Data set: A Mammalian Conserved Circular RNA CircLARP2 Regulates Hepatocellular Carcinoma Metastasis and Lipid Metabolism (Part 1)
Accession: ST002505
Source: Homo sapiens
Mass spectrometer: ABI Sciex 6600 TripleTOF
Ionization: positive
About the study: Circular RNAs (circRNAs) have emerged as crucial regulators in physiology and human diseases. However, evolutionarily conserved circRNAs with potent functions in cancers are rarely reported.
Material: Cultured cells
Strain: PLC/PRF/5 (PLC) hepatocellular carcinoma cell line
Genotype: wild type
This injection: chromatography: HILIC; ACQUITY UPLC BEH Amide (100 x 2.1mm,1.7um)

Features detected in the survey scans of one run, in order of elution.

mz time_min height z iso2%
750.5383 11.55 7.9e6 - -
1464.1352 11.55 4.7e6 1 -
1540.1662 11.55 4.4e6 1 -
678.5430 11.55 3.6e6 - -
767.5758 11.55 2.8e6 - -
602.5859 11.55 2.4e6 - -
800.5532 11.55 2.2e6 - -
1490.1504 11.57 1.0e7 1 -
740.5563 11.57 5.3e6 - -
687.2019 11.57 3.5e6 - -
688.1965 11.57 2.0e6 - -
852.6446 11.58 4.9e6 1 -
926.6907 11.58 3.2e6 - -
1566.1824 11.58 2.7e6 1 -
1512.1367 11.58 2.6e6 - -
1454.9066 11.58 2.4e6 1 -
966.6835 11.58 1.7e6 - -
684.2012 11.59 1.7e7 1 46
1516.1653 11.59 1.0e7 1 -
784.5811 11.59 7.6e6 - -
1535.2170 11.59 4.8e6 1 -
1539.1501 11.59 1.9e6 - -
807.6357 11.60 6.5e6 1 -
690.5657 11.60 6.0e6 1 -
944.7001 11.60 3.9e6 1 -
1559.2128 11.60 2.6e6 - -
1523.2120 11.60 2.5e6 1 -
645.5081 11.60 2.1e6 - -
279.2314 11.60 1.4e6 - -
1560.2291 11.61 4.8e6 1 -
781.6202 11.61 3.6e6 - -
900.6763 11.61 2.2e6 - -
927.6934 11.61 1.6e6 - -
1550.2093 11.63 1.6e7 1 43
659.5960 11.63 6.9e6 1 -
1534.2144 11.63 6.1e6 - -
1492.1593 11.63 5.9e6 1 -
1584.2239 11.63 4.2e6 1 92
1520.1926 11.63 4.1e6 1 -
1588.2248 11.63 3.6e6 - -
564.5415 11.63 3.2e6 - -
1544.1942 11.63 2.2e6 - -
1537.2122 11.63 1.7e6 - -
784.6193 11.64 2.0e7 - -
1573.2616 11.64 8.4e6 1 46
716.5844 11.64 5.7e6 - -
918.6855 11.64 5.1e6 - -
662.5345 11.64 4.0e6 - -
671.5233 11.64 3.4e6 - -
1572.2210 11.64 3.2e6 - -
576.5696 11.64 2.6e6 - -
1508.1962 11.64 1.8e6 - -
1546.2146 11.67 9.8e6 1 -
849.6539 11.67 4.6e6 - -
1610.2373 11.67 3.1e6 - -
688.5483 11.68 6.9e6 1 56
916.6788 11.68 4.4e6 1 -
269.2106 11.68 2.6e6 - -
1629.2613 11.70 1.0e7 1 -
1542.1795 11.70 3.3e6 - -
1575.2399 11.70 3.1e6 - -
549.4864 11.70 2.8e6 - -
217.8509 11.70 1.8e6 - -
1598.2094 11.71 5.1e6 - -
952.7023 11.71 3.3e6 - -
846.5999 11.71 3.3e6 - -
845.6092 11.71 2.4e6 - -
817.6786 11.71 1.7e6 - -
796.5826 11.74 1.1e7 1 -
1628.2561 11.74 8.5e6 - -
970.7192 11.74 4.5e6 - -
1522.2131 11.74 4.1e6 1 -
655.5638 11.74 3.5e6 1 -
1624.2181 11.74 3.0e6 - -
628.5999 11.74 2.6e6 - -
746.5727 11.74 2.3e6 - -
745.5562 11.74 2.0e6 - -
1599.2872 11.75 1.4e7 1 48
838.6278 11.75 1.2e7 1 -
866.6536 11.75 2.7e6 - -
1558.1756 11.77 6.7e6 1 53
820.5827 11.77 4.3e6 1 -
575.5015 11.77 3.9e6 - -
1585.2043 11.77 3.6e6 - -
610.5385 11.77 3.2e6 - -
251.2000 11.77 2.3e6 - -
602.5856 11.77 1.4e6 - -
524.5395 11.78 4.4e6 1 -
1575.2589 11.79 3.5e6 - -
311.2570 11.79 2.7e6 - -
633.5806 11.79 2.3e6 - -
852.6428 11.79 1.8e6 - -
1613.2559 11.79 1.7e6 - -
1540.1334 11.79 1.7e6 1 -
740.5570 11.80 6.4e6 1 -
844.6059 11.80 5.2e6 - -
944.6993 11.80 2.4e6 - -
561.5236 11.80 1.5e6 - -
256.2629 11.80 1.4e6 - -
826.5711 11.82 5.5e6 1 21
792.5513 11.82 4.9e6 1 -
891.6665 11.82 3.1e6 - -
833.6496 11.83 1.8e7 1 15
807.6346 11.83 1.2e7 1 14
616.6017 11.83 2.8e6 - -
738.5393 11.83 2.6e6 - -
663.5696 11.83 1.7e6 1 -
681.5796 11.83 1.5e6 - -
804.5889 11.85 1.5e7 1 -
1120.7705 11.85 7.1e6 1 30
1142.7526 11.85 4.0e6 1 34
852.5856 11.85 3.0e6 - -
767.5755 11.85 2.9e6 - -
822.5973 11.86 6.4e6 1 -
759.5714 11.86 5.2e6 - -
792.5881 11.87 5.3e6 - -
1102.7589 11.87 1.9e6 - -
666.6378 11.87 1.6e6 - -
782.6021 11.89 8.6e6 1 -
872.6517 11.89 5.6e6 - -
806.6011 11.89 3.5e6 - -
617.5493 11.89 3.3e6 1 -
1152.7953 11.89 2.5e6 1 -
1174.7770 11.89 1.6e6 - -
522.5965 11.90 5.5e6 1 -
820.6195 11.90 4.5e6 1 -
750.5385 11.90 2.4e6 1 -
837.6542 11.90 1.7e6 - -
853.5902 11.90 1.6e6 1 -
868.6181 11.91 5.5e6 1 -
782.5648 11.91 4.2e6 - -
793.5913 11.91 2.5e6 - -
264.2681 11.92 1.8e7 1 -
720.5519 11.92 1.2e7 1 12
530.5286 11.92 8.8e6 1 8
862.6283 11.92 8.3e6 1 -
579.5337 11.92 6.5e6 1 -
1154.0747 11.92 5.8e6 1 34
615.4948 11.92 3.9e6 1 -
282.2785 11.92 3.2e6 - -
873.6540 11.92 2.7e6 - -
800.5554 11.92 2.6e6 1 -
798.5967 11.92 2.5e6 1 -
604.5056 11.92 2.3e6 - -
808.5807 11.92 1.9e6 - -
742.5344 11.92 1.4e6 1 -
337.2731 11.95 1.7e6 - -
823.6392 11.96 1.5e7 - -
810.6362 11.96 7.0e6 - -
818.5951 11.96 5.1e6 1 -
836.6520 11.96 4.5e6 - -
690.5390 11.96 4.0e6 - -
794.5658 11.96 3.1e6 1 -
641.5101 11.96 2.1e6 1 -
637.5555 11.96 1.9e6 - -
601.5178 11.96 1.7e6 1 -
808.6199 11.96 1.5e6 - -
790.5309 11.97 1.8e6 - -
1541.1328 11.97 1.4e6 - -
1560.1923 11.99 3.9e6 1 45
636.5546 11.99 2.3e6 - -
338.3410 11.99 1.6e6 - -
1534.1745 12.00 5.0e6 1 42
1500.1345 12.00 4.4e6 1 53
640.6222 12.00 3.5e6 - -
1548.1941 12.00 3.1e6 - -
1586.2065 12.00 2.9e6 1 49
613.5545 12.00 2.5e6 - -
1506.1495 12.00 1.9e6 - -
1518.1455 12.01 1.7e7 1 48
1359.8476 12.01 1.6e7 1 39
308.2941 12.01 7.9e6 1 -
1514.1114 12.01 7.7e6 1 44
602.5863 12.01 4.2e6 1 -
837.6868 12.01 4.0e6 1 -
310.3097 12.01 2.3e6 - -
1116.7756 12.01 2.1e6 1 -
847.6865 12.01 2.0e6 - -
644.5688 12.01 1.9e6 - -
1540.1295 12.01 1.8e6 - -
1494.9375 12.01 1.7e6 1 -
482.3232 12.01 1.6e6 - -
782.6483 12.02 6.7e6 1 -
341.3045 12.02 2.9e6 - -
784.5219 12.02 2.7e6 1 27
735.5710 12.02 1.5e6 - -
852.6463 12.02 1.4e6 - -
822.5983 12.04 9.7e6 1 -
764.6376 12.04 8.7e6 1 20
784.5825 12.04 8.2e6 1 -
575.5369 12.04 4.6e6 - -
630.6173 12.04 3.4e6 - -
1134.7855 12.04 3.1e6 1 -
826.6261 12.04 2.9e6 1 -
1319.8552 12.04 2.8e6 1 -
773.6526 12.04 1.9e6 - -
1544.1726 12.04 1.8e6 1 -
738.6228 12.05 8.1e6 1 16
1462.1194 12.05 7.3e6 1 46
756.6332 12.05 5.2e6 1 16
576.5697 12.05 4.2e6 1 -
703.5740 12.05 3.0e6 1 -
1549.1980 12.05 2.6e6 1 -
681.5805 12.05 2.5e6 1 -
643.5648 12.05 2.2e6 - -
916.6769 12.05 2.0e6 - -
1488.1351 12.05 2.0e6 1 71
1569.1701 12.05 2.0e6 1 -
1542.1493 12.05 1.9e6 - -
779.6202 12.05 1.8e6 - -
1337.8655 12.06 2.3e7 1 -
688.5503 12.06 2.6e6 1 -
655.5648 12.06 2.4e6 - -
690.5676 12.06 1.7e6 - -
796.5825 12.08 9.7e6 1 -
874.6667 12.08 7.9e6 1 -
600.5705 12.08 3.8e6 1 -
576.5423 12.08 2.0e6 - -
1354.8915 12.08 1.7e6 1 -
866.6616 12.09 2.0e7 1 16
574.5548 12.09 8.6e6 1 -
890.6613 12.09 5.4e6 1 -
1450.9114 12.09 4.9e6 1 43
1485.9495 12.09 4.7e6 1 46
592.5652 12.09 2.2e6 - -
706.5367 12.09 1.5e6 1 -
1594.2139 12.09 1.4e6 1 94
878.6600 12.09 1.3e6 1 -
1490.9052 12.10 1.1e7 1 39
1333.8314 12.10 6.0e6 1 27
739.5695 12.10 4.1e6 1 -
537.5232 12.10 2.4e6 - -
1513.9845 12.10 2.4e6 1 33
262.2523 12.10 1.4e6 - -
1311.8490 12.11 6.6e6 1 42
940.7064 12.11 4.5e6 1 -
708.5099 12.11 1.4e6 - -
958.7170 12.13 6.4e6 1 22
616.6019 12.13 4.0e6 1 -
980.6993 12.13 3.8e6 1 22
826.6599 12.13 3.0e6 - -
831.6512 12.14 4.4e6 1 -
870.6336 12.14 4.0e6 1 -
647.4997 12.14 3.1e6 1 -
366.1386 12.14 1.6e6 - -
1630.9770 12.14 1.5e6 - -
1265.8442 12.15 1.8e7 1 26
831.6934 12.15 1.7e7 1 13
790.6550 12.15 9.2e6 1 -
808.6643 12.15 8.4e6 1 23
632.6326 12.15 7.6e6 1 10
628.6015 12.15 5.9e6 1 -
818.6413 12.15 4.5e6 1 -
794.6863 12.15 3.8e6 1 -
990.7435 12.15 3.6e6 1 -
666.6380 12.15 3.3e6 1 -
837.6190 12.15 3.1e6 - -
1257.7838 12.15 2.2e6 1 -
811.6001 12.15 1.8e6 - -
768.5866 12.16 9.7e6 1 -
385.2729 12.16 8.0e6 1 -
625.5178 12.16 4.1e6 1 -
1287.8254 12.16 3.9e6 1 34
781.6568 12.16 1.5e6 - -
642.5440 12.18 3.7e6 1 -
1247.8331 12.18 3.0e6 1 37
820.6173 12.20 5.3e6 - -
1571.2751 12.20 3.4e6 1 48
1518.2171 12.20 2.5e6 - -
742.5728 12.22 9.3e6 1 -
1574.2466 12.22 2.2e6 1 88
1570.2462 12.22 1.8e6 - -
1600.2574 12.22 1.5e6 1 77
668.5597 12.22 1.4e6 - -
1544.2353 12.23 9.0e6 1 59
853.6771 12.23 2.2e6 - -
805.6786 12.23 1.9e6 1 -
830.6040 12.23 1.5e6 1 -
1566.2096 12.23 1.4e6 1 95
798.5996 12.25 5.6e6 - -
810.5725 12.25 4.9e6 1 -
892.6769 12.25 3.6e6 1 -
850.6258 12.25 3.1e6 1 -
657.5803 12.25 2.4e6 1 -
1192.8377 12.25 2.1e6 1 -
563.5025 12.25 1.7e6 - -
504.3434 12.25 1.5e6 - -
1175.8122 12.26 2.0e7 1 27
824.6111 12.26 8.0e6 1 -
1158.8063 12.26 3.4e6 1 -
603.4951 12.26 2.3e6 1 -
735.5284 12.26 1.8e6 - -
780.5886 12.28 1.3e7 1 -
814.6851 12.28 7.3e6 - -
826.5702 12.28 2.7e6 1 -
1220.8696 12.28 2.7e6 1 -
844.6154 12.28 2.2e6 - -
663.5706 12.28 2.1e6 1 -
1213.7664 12.28 1.8e6 1 -
835.6641 12.28 1.6e6 - -
1520.2350 12.29 3.7e6 1 63
847.6660 12.31 1.4e6 - -
629.5108 12.31 2.8e6 1 -
711.5282 12.31 1.9e6 - -
1496.2320 12.31 1.7e6 1 -
550.5548 12.31 1.6e6 - -
1171.7789 12.33 1.6e7 1 18
825.6856 12.33 1.1e7 1 19
1149.7970 12.33 6.5e6 1 -
587.5475 12.33 3.8e6 1 -
310.3097 12.33 3.2e6 - -
666.5801 12.33 2.2e6 1 -
1131.7867 12.33 2.0e6 1 -
649.5150 12.34 1.0e7 1 14
854.6615 12.34 8.8e6 1 -
627.5335 12.34 8.1e6 1 15
568.5650 12.34 7.6e6 1 -
972.7332 12.34 5.4e6 1 36
626.5862 12.34 4.7e6 1 -
610.6233 12.34 3.9e6 1 -
613.5542 12.34 3.1e6 1 -
776.5574 12.34 2.6e6 - -
815.6880 12.34 2.4e6 - -
666.6865 12.34 2.1e6 1 -
644.5952 12.34 1.8e6 1 -
609.5228 12.34 1.7e6 - -
590.5479 12.34 1.7e6 - -
665.4895 12.34 1.6e6 1 -
954.7224 12.36 8.2e6 1 26
612.6068 12.36 5.5e6 1 -
644.5603 12.36 5.0e6 1 -
648.6270 12.36 4.3e6 1 10
792.6714 12.36 4.0e6 1 -
282.2786 12.36 3.5e6 1 -
672.5909 12.37 3.2e6 1 -
311.2362 12.37 1.6e6 1 -
1179.8435 12.38 6.7e6 1 26
646.6117 12.38 4.4e6 1 -
1172.7343 12.38 3.1e6 1 37
856.6679 12.38 1.5e6 - -
274.2733 12.40 1.9e6 - -
269.2105 12.40 1.9e6 - -
264.2681 12.41 9.6e6 1 -
665.5855 12.41 2.4e6 - -
821.6165 12.41 2.0e6 - -
279.2312 12.41 1.9e6 - -
604.6016 12.42 1.9e7 1 9
1090.7597 12.42 1.6e7 1 25
631.5652 12.42 1.2e7 1 -
876.6834 12.42 3.4e6 1 -
928.7060 12.42 3.2e6 1 -
1153.8236 12.42 3.1e6 1 -
812.6524 12.42 3.1e6 - -
691.5259 12.42 2.7e6 1 -
586.5914 12.42 2.6e6 1 -
1548.2668 12.42 2.6e6 1 51
675.5308 12.42 1.8e6 1 -
828.5872 12.42 1.7e6 1 -
1470.9399 12.42 1.5e6 1 -
766.6543 12.42 1.4e6 1 -
686.5706 12.43 2.6e6 1 -
794.5651 12.43 2.5e6 1 -
813.5926 12.43 1.6e6 - -
341.3044 12.45 1.8e6 1 -
1361.8625 12.45 1.5e6 1 -
1146.7248 12.46 1.8e6 1 -
737.5436 12.46 1.4e6 1 -
825.6521 12.48 2.1e7 - -
916.6774 12.48 1.7e7 1 30
872.6486 12.48 6.7e6 1 -
846.6335 12.48 4.8e6 1 -
860.6507 12.48 3.8e6 1 -
812.5889 12.48 3.3e6 - -
588.5703 12.48 3.1e6 - -
620.5964 12.48 2.9e6 - -
938.6586 12.48 1.6e6 1 -
562.5549 12.49 7.6e6 1 -
760.6201 12.49 7.1e6 1 -
602.5472 12.49 3.5e6 1 -
810.5968 12.49 2.2e6 - -
942.6924 12.49 2.1e6 1 -
628.5628 12.49 1.7e6 1 -
580.5653 12.52 2.4e6 1 -
783.5688 12.52 2.1e6 - -
726.5393 12.53 5.0e6 1 -
367.3201 12.53 2.9e6 1 -
364.2603 12.53 2.1e6 - -
795.6436 12.53 2.0e6 - -
667.5259 12.53 1.4e6 1 -
890.6615 12.54 4.1e6 1 -
563.5383 12.54 3.4e6 1 -
778.6538 12.56 1.3e7 1 16
819.6501 12.56 1.1e7 1 -
622.6121 12.56 1.1e7 1 9
796.6642 12.56 8.7e6 1 -
616.6012 12.56 5.8e6 1 12
619.5650 12.56 5.4e6 1 11
568.5657 12.56 3.3e6 1 -
1434.1237 12.56 2.6e6 1 39
834.6220 12.56 2.1e6 1 76
